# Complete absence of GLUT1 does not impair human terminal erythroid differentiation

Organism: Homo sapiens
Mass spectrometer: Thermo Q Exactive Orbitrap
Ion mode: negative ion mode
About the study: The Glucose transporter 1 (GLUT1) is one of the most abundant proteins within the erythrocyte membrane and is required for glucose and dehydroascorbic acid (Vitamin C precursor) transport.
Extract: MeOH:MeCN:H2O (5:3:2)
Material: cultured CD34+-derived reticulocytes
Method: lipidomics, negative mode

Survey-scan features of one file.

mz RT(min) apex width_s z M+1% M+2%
849.5840 3.34 1.1e5 8 - - -
312.0055 3.34 6.5e4 15 - - -
185.0813 3.34 5.9e4 95 - - -
242.1758 3.34 5.4e4 18 - - -
315.1810 3.34 4.1e4 13 - - -
166.0393 3.36 1.3e5 13 - - -
425.1850 3.36 5.9e4 22 - - -
381.3373 3.36 5.6e4 19 - - -
307.1939 3.36 5.2e4 13 - - -
216.1237 3.36 4.8e4 17 - - -
605.4459 3.38 1.2e5 13 - - -
157.0972 3.38 5.9e4 38 - - -
373.1864 3.38 5.0e4 8 - - -
182.0815 3.38 4.7e4 34 - - -
591.5721 3.41 2.2e5 6 - - -
754.5349 3.41 1.7e5 5 - - -
838.5970 3.41 1.5e5 6 - - -
934.6158 3.41 9.9e4 7 - - -
154.0863 3.41 9.2e4 64 - - -
423.4208 3.41 8.6e4 6 - - -
255.1965 3.41 8.6e4 36 - - -
150.0661 3.41 6.5e4 24 - - -
211.1082 3.41 5.9e4 119 - - -
137.0709 3.41 5.8e4 21 - - -
269.1507 3.41 5.6e4 23 - - -
209.1290 3.41 4.9e4 12 - - -
229.1442 3.41 4.1e4 53 - - -
171.0655 3.41 3.9e4 83 - - -
771.5719 3.43 1.8e5 8 - - -
519.3904 3.43 1.1e5 24 - - -
170.1177 3.43 8.7e4 73 - - -
1026.1647 3.43 5.5e4 14 - - -
144.0656 3.43 4.9e4 66 - - -
299.1862 3.43 4.0e4 10 - - -
965.1959 3.45 7.2e4 27 - - -
241.1442 3.45 5.5e4 7 - - -
220.1463 3.45 5.5e4 22 - - -
259.1186 3.45 4.5e4 12 - - -
899.6129 3.47 2.1e5 4 - - -
883.6200 3.47 1.8e5 6 1 54 -
850.5544 3.47 1.1e5 5 - - -
241.0562 3.47 1.1e5 15 - - -
663.6298 3.47 9.4e4 3 - - -
243.1599 3.47 3.8e4 7 - - -
928.6281 3.49 2.1e5 5 1 68 -
850.4702 3.49 1.7e5 3 - - -
835.5240 3.49 1.6e5 5 - - -
772.5870 3.49 1.6e5 5 1 76 -
936.6315 3.49 1.3e5 4 - - -
451.4519 3.49 1.2e5 4 - - -
927.5088 3.49 1.1e5 3 - - -
257.1032 3.49 4.1e4 83 - - -
906.6595 3.50 2.1e5 4 - - -
633.6193 3.50 1.8e5 4 - - -
922.6540 3.50 1.7e5 5 1 69 -
858.5646 3.50 1.5e5 3 1 50 -
677.5500 3.50 1.0e5 5 - - -
757.5981 3.50 9.2e4 2 - - -
465.4677 3.50 8.5e4 5 1 34 -
674.5711 3.50 8.1e4 5 - - -
674.1842 3.50 5.3e4 38 - - -
809.5106 3.50 4.0e4 5 - - -
769.6210 3.51 1.3e5 4 - - -
819.6206 3.51 1.3e5 2 - - -
925.6681 3.51 1.1e5 6 1 54 -
624.5576 3.51 7.9e4 3 - - -
970.6421 3.51 7.5e4 2 - - -
969.6415 3.51 7.3e4 3 - - -
954.6527 3.51 7.0e4 2 - - -
1046.6377 3.51 7.0e4 3 1 78 -
829.6472 3.51 6.1e4 3 - - -
724.5650 3.51 4.8e4 3 - - -
815.5553 3.52 1.7e5 5 - - -
871.6454 3.52 1.7e5 2 - - -
859.6172 3.52 1.6e5 5 1 31 -
834.5624 3.52 9.6e4 5 - - -
1264.2995 3.52 7.9e4 2 1 123 -
977.6969 3.52 6.9e4 2 - - -
948.6724 3.52 6.0e4 3 - - -
627.5318 3.52 5.9e4 3 - - -
932.6748 3.52 5.4e4 2 - - -
821.6559 3.52 5.3e4 2 - - -
886.5563 3.52 4.3e4 5 - - -
675.5208 3.52 1.5e5 3 - - -
737.5957 3.52 5.4e4 3 - - -
697.3288 3.52 4.2e4 2 - - -
176.9595 3.52 3.7e4 18 - - -
231.1349 3.52 2.5e4 11 - - -
885.6343 3.53 1.5e5 4 1 44 -
817.5800 3.53 1.5e5 13 - - -
858.6840 3.53 1.3e5 4 1 33 -
703.5634 3.53 1.2e5 3 - - -
700.5890 3.53 1.1e5 3 - - -
901.6270 3.53 8.2e4 6 1 50 -
409.4053 3.53 8.0e4 3 - - -
860.6519 3.53 5.6e4 3 1 58 -
863.5548 3.54 1.5e5 3 - - -
924.6711 3.54 1.5e5 3 - - -
860.5797 3.54 1.5e5 3 1 50 -
835.6186 3.54 1.0e5 2 1 55 -
